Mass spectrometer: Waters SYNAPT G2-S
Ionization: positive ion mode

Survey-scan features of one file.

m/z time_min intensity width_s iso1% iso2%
245.894 1.52 8.1e2 40 - -
117.934 1.52 7.4e2 37 - -
208.943 1.52 7.1e2 48 - -
114.971 1.52 6.2e2 40 - -
360.214 1.52 4.7e2 45 - -
172.977 1.52 3.5e2 45 - -
116.975 1.52 3.2e2 25 - -
126.972 1.58 9.5e2 44 - -
462.102 1.58 9.0e2 15 - -
223.907 1.58 7.9e2 40 - -
325.056 1.58 6.0e2 45 - -
179.917 1.58 5.8e2 40 - -
255.879 1.58 4.4e2 37 - -
112.956 1.66 1.0e3 53 - -
130.966 1.66 8.9e2 48 - -
139.988 1.66 8.4e2 44 - -
167.917 1.66 8.0e2 48 - -
414.270 1.66 6.7e2 44 - -
529.335 2.57 1.2e3 62 - -
627.340 2.57 1.0e3 26 - -
279.093 2.71 1.2e3 173 - -
217.104 2.85 1.5e3 95 - -
670.331 2.85 1.1e3 33 - -
695.365 2.85 9.7e2 24 - -
608.286 2.94 1.1e3 45 - -
173.078 3.00 1.1e3 190 - -
641.323 3.00 9.4e2 45 - -
730.394 3.00 8.1e2 50 - -
777.376 3.06 1.1e3 21 - -
773.372 3.06 5.8e2 24 - -
751.383 3.14 1.4e3 33 - -
619.285 3.20 9.9e2 29 - -
507.280 3.28 1.3e3 66 - -
737.343 3.28 1.1e3 46 - -
608.324 3.34 1.4e3 41 - -
622.299 3.34 1.1e3 17 - -
635.273 3.34 7.3e2 50 - -
779.393 3.34 5.2e2 46 - -
752.382 3.43 1.3e3 24 - -
683.311 3.43 1.2e3 33 - -
